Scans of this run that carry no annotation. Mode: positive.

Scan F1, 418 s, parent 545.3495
170.1882, 17.4
209.0332, 8.8
222.0779, 17.9
223.2103, 12.4
267.3303, 11.9
291.3102, 17.3
304.2431, 9.1
334.2545, 14.4
336.2569, 19.9
345.1803, 8.9
361.3443, 15.3
367.2013, 9.8
373.9978, 16.2
376.2604, 18.7
383.3286, 14.4
389.3016, 9.3
411.1899, 12.7
413.2283, 18.0
415.3214, 15.6
421.2563, 11.9
425.7710, 16.7
426.3975, 10.8
429.3237, 29.3
455.2332, 15.1
457.3508, 22.4
469.3301, 22.7
471.2673, 10.7
482.2019, 15.2
486.2906, 18.9
487.3445, 43.5
500.5193, 9.6
501.5063, 14.2
509.2002, 12.1
527.4102, 100.0
528.5249, 39.6
532.8651, 11.9

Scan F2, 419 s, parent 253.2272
123.1602, 6.9
175.0699, 4.9
177.1004, 4.1
179.0830, 3.1
181.1959, 4.7
183.1441, 4.2
193.0327, 15.0
195.0750, 16.0
197.1153, 8.3
199.0974, 3.1
207.2122, 4.9
211.0481, 7.5
217.1524, 25.5
218.1126, 5.4
225.2112, 4.0
235.1685, 100.0
236.2189, 13.7

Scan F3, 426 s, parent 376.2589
209.1544, 12.6
293.2136, 100.0
302.1902, 44.5
319.2744, 10.3
320.2517, 16.0
358.4109, 66.2
359.3706, 10.5

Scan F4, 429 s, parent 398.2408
137.0713, 3.1
167.1993, 3.5
198.2381, 7.8
226.1494, 6.9
266.3056, 5.9
282.3528, 4.2
286.2736, 5.7
296.2608, 6.0
307.3619, 4.8
338.3467, 13.9
340.3054, 13.6
348.4145, 4.0
353.3955, 15.0
354.4163, 6.4
368.2491, 3.9
380.3501, 100.0
381.3590, 22.8
389.9198, 9.7

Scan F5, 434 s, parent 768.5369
205.1227, 5.3
334.3244, 8.8
349.1035, 11.1
376.2867, 18.6
393.4390, 79.2
447.2539, 11.6
462.3383, 17.0
463.2987, 22.7
465.3209, 89.0
485.2542, 11.8
487.2616, 7.7
505.3245, 27.2
510.4532, 6.0
531.3619, 3.9
557.0922, 13.3
561.7990, 7.2
623.4684, 14.7
627.6727, 8.5
628.5973, 5.5
648.6454, 9.7
660.1757, 30.9
667.5200, 5.6
670.6362, 100.0
673.2518, 5.3
675.0121, 6.4
679.4199, 12.4
683.5513, 18.4
707.3040, 19.7
707.9746, 6.1
709.5013, 4.3
711.5392, 6.8
724.4536, 4.9
726.4226, 11.5
733.7022, 8.2
750.3719, 45.1
751.5050, 21.0

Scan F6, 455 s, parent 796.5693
208.0111, 24.3
237.1891, 5.4
353.1961, 17.6
361.4371, 23.7
398.4173, 100.0
399.2347, 31.8
421.3507, 6.8
436.4363, 15.5
457.2772, 8.5
467.2869, 25.0
485.4012, 12.8
509.1899, 5.6
511.4020, 5.6
512.4260, 25.8
513.2559, 11.7
515.4353, 6.7
523.5471, 11.2
589.5618, 11.8
611.5943, 26.0
619.3648, 21.3
637.2133, 4.1
652.2798, 5.6
656.0394, 10.3
668.1432, 10.0
677.4833, 5.9
698.8171, 41.7
709.4920, 15.8
735.6804, 13.0
737.4571, 10.1
738.8932, 15.3
752.3316, 8.5
765.4711, 15.0
778.5934, 15.9
780.5508, 11.9
787.6655, 30.7

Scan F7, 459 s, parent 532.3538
156.1382, 4.1
157.1335, 4.2
319.1089, 3.5
375.1720, 100.0
431.2342, 81.7
487.2970, 29.9
532.3530, 5.7

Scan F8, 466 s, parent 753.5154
90.8607, 4.1
148.0461, 5.7
154.9272, 4.5
177.1763, 5.4
187.8002, 5.1
188.0923, 5.4
191.9196, 4.8
239.8791, 4.2
268.7531, 4.9
312.0889, 5.2
314.9695, 4.9
346.2155, 6.3
350.9814, 7.8
376.2583, 69.1
377.2620, 100.0
378.2652, 48.2
604.9576, 5.9
640.3173, 5.1
658.7537, 4.9
681.6429, 5.3

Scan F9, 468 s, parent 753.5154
376.2642, 65.4
377.2718, 100.0
378.3236, 66.7

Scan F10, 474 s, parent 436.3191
104.0024, 5.6
128.9541, 6.7
147.8824, 5.3
160.0618, 5.5
164.9280, 5.9
171.1480, 5.4
215.7511, 6.2
221.7901, 5.6
371.1951, 5.8
376.2602, 16.4
377.2625, 100.0
378.2635, 16.7
416.1510, 4.8
436.3151, 24.9

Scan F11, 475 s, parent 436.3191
121.9298, 4.8
149.0380, 3.1
186.0480, 3.5
195.1638, 5.5
283.1492, 3.3
309.8446, 7.9
316.3382, 7.4
323.2405, 3.2
324.9133, 3.6
337.3990, 3.8
351.2213, 6.3
376.1154, 15.3
377.2564, 100.0
378.3575, 24.6
391.2701, 15.4
394.3363, 6.2
398.2184, 4.0
401.3154, 3.1
418.3662, 11.8
419.3541, 21.9

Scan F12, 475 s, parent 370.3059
128.9533, 8.2
140.9493, 3.6
195.0361, 17.5
220.1314, 4.4
234.1493, 4.4
316.2242, 5.2
334.2350, 100.0

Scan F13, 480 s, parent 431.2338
98.9840, 27.1
208.9533, 4.3
263.0465, 26.6
319.1091, 94.1
375.1721, 100.0

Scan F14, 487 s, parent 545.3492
170.1427, 23.8
214.9848, 4.4
233.1426, 4.4
237.2085, 4.2
250.1503, 6.4
267.1127, 6.3
282.2890, 5.6
296.2533, 3.9
300.3099, 6.3
310.2651, 4.0
314.2549, 4.7
326.9854, 6.2
340.3130, 4.1
343.1853, 4.8
344.3829, 6.6
351.3482, 6.5
374.2763, 8.3
376.2302, 100.0
377.3062, 9.6
394.8365, 3.5
403.7499, 3.4
443.4468, 5.4
457.1241, 5.1
460.1130, 20.8
466.3547, 4.8
471.2907, 4.5
484.3238, 6.1
485.4677, 26.6
502.3977, 8.2
503.2110, 7.6
507.1625, 5.2
518.4150, 11.1
526.8593, 7.6
527.5208, 31.8
528.5102, 8.5
529.2501, 5.1

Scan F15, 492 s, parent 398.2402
119.0348, 6.3
120.0101, 4.7
128.9406, 7.0
180.0698, 4.1
209.0979, 4.8
211.1656, 3.8
217.1229, 3.6
237.1962, 3.3
251.2573, 5.9
258.1860, 13.9
273.2489, 11.8
280.1212, 5.1
281.2345, 4.6
294.3593, 9.4
295.3368, 17.1
308.3248, 15.1
311.3626, 8.8
321.3401, 17.9
326.2153, 19.5
338.3802, 23.1
344.3150, 10.7
353.3259, 24.2
355.3711, 6.8
356.4273, 9.4
362.4228, 14.6
363.4214, 15.2
366.3207, 6.3
379.2485, 14.7
380.3393, 100.0
381.3112, 76.2

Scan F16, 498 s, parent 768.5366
310.3782, 4.8
376.3174, 100.0
391.2338, 15.7
393.4084, 96.4
437.3644, 12.1
459.3624, 10.6
463.3445, 26.3
465.3148, 35.6
503.3680, 4.7
590.9888, 18.4
632.4517, 7.7
708.3387, 7.0
709.5658, 11.0
748.1611, 6.5
749.9244, 12.7
751.6125, 94.6

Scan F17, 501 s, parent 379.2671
206.2081, 5.2
208.2259, 3.3
210.1844, 5.6
222.2752, 3.0
264.2403, 4.1
277.2501, 9.9
293.2301, 6.3
294.3527, 11.2
295.3698, 31.6
296.3297, 24.5
297.0957, 8.8
302.2903, 8.8
303.3154, 7.5
304.2431, 8.3
305.3668, 17.2
323.4029, 5.5
333.3507, 4.5
335.3154, 8.0
343.3650, 13.3
348.3532, 4.4
359.2774, 3.3
360.3408, 26.5
361.3549, 100.0
362.6889, 4.8
377.3168, 3.4

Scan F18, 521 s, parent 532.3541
319.1090, 4.2
375.1717, 100.0
431.2340, 84.0
487.2966, 29.2
532.3559, 5.2

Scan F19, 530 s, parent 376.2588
209.1006, 7.0
264.0425, 4.0
293.1226, 42.6
302.1982, 18.6
319.0982, 39.0
320.1037, 100.0
358.2537, 42.0
359.2435, 11.7

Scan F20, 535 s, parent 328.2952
121.1028, 3.6
134.9536, 3.6
142.0896, 3.8
160.8613, 3.7
169.0843, 5.0
170.1185, 3.2
174.9994, 3.6
180.0947, 3.2
193.1829, 3.3
198.1909, 3.0
199.1261, 7.7
205.8976, 11.1
214.2627, 5.0
221.1699, 5.3
230.1266, 7.9
251.0983, 13.6
252.0298, 11.9
253.0164, 13.8
255.2681, 6.8
256.2253, 14.3
264.2429, 3.1
265.1516, 4.4
268.2787, 5.3
269.1964, 3.3
274.2173, 4.8
283.2715, 24.0
286.1241, 3.3
287.1909, 9.8
292.3091, 25.7
293.2200, 12.8
296.2394, 7.2
310.2414, 100.0
311.2746, 51.8

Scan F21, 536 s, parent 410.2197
100.0528, 5.5
125.0229, 5.9
128.8301, 7.6
147.1803, 7.2
156.0522, 9.0
157.1605, 7.0
171.1323, 4.4
180.1488, 5.5
196.9174, 4.2
206.0894, 4.9
207.2299, 4.2
209.2384, 9.5
215.0279, 5.4
238.2363, 9.0
239.1174, 8.1
256.0955, 7.6
277.1650, 4.5
280.3366, 4.8
310.3173, 19.3
321.2925, 5.6
326.0936, 7.8
327.1826, 6.8
332.2397, 4.2
336.2900, 8.6
347.3281, 18.1
350.2118, 35.7
352.3677, 6.9
353.2169, 7.4
365.3125, 18.7
367.2582, 8.8
374.3257, 36.7
375.3646, 19.4
384.0096, 10.3
392.3260, 100.0
393.1768, 28.7
395.3583, 25.3

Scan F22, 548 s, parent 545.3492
141.0959, 12.8
180.0940, 12.0
181.0970, 10.9
233.7601, 17.7
260.2772, 16.2
270.9263, 21.8
276.3430, 36.2
285.0488, 27.1
309.2003, 14.2
312.3576, 21.8
316.1174, 19.7
324.3908, 10.8
351.2504, 14.3
357.1731, 23.7
358.3668, 19.4
374.1952, 23.4
390.3503, 10.2
405.3591, 17.8
413.4804, 29.3
427.4743, 32.9
432.5043, 19.1
442.1910, 22.4
447.4479, 10.2
471.4753, 11.1
482.4396, 11.2
484.7301, 20.9
485.3850, 98.9
487.3997, 19.6
489.4299, 16.4
501.3661, 29.1
502.1110, 13.8
503.3568, 19.2
510.2771, 16.0
525.1851, 13.0
527.6028, 100.0
528.4718, 11.6

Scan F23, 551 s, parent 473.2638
167.0794, 4.8
211.0459, 9.4
216.8932, 18.7
237.2749, 5.6
243.1557, 11.6
277.1652, 6.2
281.1473, 9.0
287.1530, 3.9
299.3246, 6.0
300.3125, 3.5
301.3482, 6.9
306.3167, 7.1
329.9232, 12.7
351.1649, 3.5
356.3432, 5.7
357.3350, 8.7
364.2173, 11.4
372.4157, 4.3
375.2460, 6.9
388.3814, 20.9
396.1848, 5.7
410.3398, 4.4
415.2437, 12.1
417.4185, 18.3
421.4720, 8.8
427.3603, 18.0
428.3390, 10.2
431.5081, 10.1
437.5316, 14.3
444.3364, 6.1
445.3845, 3.8
455.2838, 100.0
456.3305, 77.9
459.7638, 9.8
464.9779, 6.8
467.5110, 5.8

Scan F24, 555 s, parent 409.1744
165.0087, 3.3
181.2217, 3.2
185.0576, 4.9
205.1054, 3.5
209.0995, 6.1
255.1195, 3.2
265.1924, 4.7
281.0769, 4.3
291.1695, 5.2
295.2367, 4.0
297.2359, 3.3
303.2576, 4.4
306.1539, 6.8
307.2547, 5.1
308.1852, 5.5
309.2315, 5.2
324.2442, 3.0
331.2304, 4.7
336.1582, 16.7
337.1918, 5.0
347.3008, 5.4
349.2124, 11.0
350.2256, 7.4
351.2912, 9.2
353.3525, 4.0
365.3821, 7.3
373.2587, 4.0
374.3775, 6.9
381.3165, 7.3
390.2566, 7.1
391.3625, 55.5
392.3308, 70.8
394.3583, 100.0

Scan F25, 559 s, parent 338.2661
113.0833, 3.8
124.1458, 6.7
125.0430, 12.9
148.9304, 3.7
166.0786, 7.3
182.1225, 20.0
193.9655, 11.9
209.9767, 3.1
212.1737, 13.8
216.1263, 17.0
219.0443, 5.6
222.0235, 5.1
230.1797, 6.5
236.2057, 18.2
239.2079, 3.4
240.2169, 18.8
242.0796, 3.8
250.1743, 25.0
251.0967, 18.9
253.9631, 9.9
261.0998, 8.0
268.1187, 33.6
269.1832, 30.9
278.1940, 29.7
280.2796, 24.8
282.2344, 10.5
293.2480, 25.1
310.1857, 12.7
319.1422, 4.4
320.3082, 100.0
321.3783, 65.4

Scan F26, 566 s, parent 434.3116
98.9837, 92.1
128.9538, 27.9
148.1201, 39.2
158.8598, 23.8
164.9211, 100.0
169.1042, 25.9
210.1073, 25.5
242.7283, 27.4
244.9974, 73.1
307.0205, 26.1
332.1347, 35.0
333.1363, 56.7
376.2599, 84.2
378.0890, 39.3
412.0249, 26.4

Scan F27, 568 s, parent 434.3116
158.9471, 3.1
164.9410, 39.6
209.0959, 10.4
219.1454, 3.2
245.1522, 8.9
262.8972, 13.4
275.1199, 3.9
290.1974, 3.6
292.3355, 12.1
297.2562, 4.4
318.1741, 8.4
321.0112, 11.5
322.9673, 5.6
324.9594, 6.4
333.3169, 6.1
336.2567, 15.7
350.2709, 13.4
362.4080, 3.7
374.2827, 3.5
376.2657, 45.2
377.2622, 3.6
378.2678, 17.1
388.2342, 7.9
389.2644, 53.8
398.2509, 4.2
400.8529, 3.8
416.3590, 100.0
417.3371, 30.0
425.4098, 11.6

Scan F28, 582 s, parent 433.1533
158.9924, 3.5
215.1812, 12.3
223.0865, 7.8
245.0976, 11.5
271.1191, 3.5
279.1155, 26.0
321.0294, 46.6
322.8877, 7.5
335.2502, 29.4
375.2772, 5.0
376.2951, 10.8
377.1318, 100.0
378.2596, 3.9
387.2449, 15.3
388.2444, 82.4
415.3467, 13.5
416.3080, 12.5

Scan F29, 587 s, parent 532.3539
319.1094, 3.4
375.1719, 100.0
431.2341, 90.5
487.2968, 33.7
532.3531, 4.8

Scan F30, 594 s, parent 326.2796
104.9988, 4.4
105.0337, 13.3
136.9008, 4.0
154.9058, 4.5
164.9205, 15.1
171.0443, 11.4
206.9775, 8.0
249.0909, 100.0
249.1854, 3.6
266.9864, 6.1
294.1480, 4.9

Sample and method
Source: Homo sapiens
Acquired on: LTQ Orbitrap Velos
Preparation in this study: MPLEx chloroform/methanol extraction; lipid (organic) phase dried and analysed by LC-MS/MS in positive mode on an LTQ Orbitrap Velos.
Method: lipidomics, positive mode
Material: Calu-3 2B4 cells
Treatment: MERS-CoV delta35 mutant infection
Time: 7 hours
Dataset: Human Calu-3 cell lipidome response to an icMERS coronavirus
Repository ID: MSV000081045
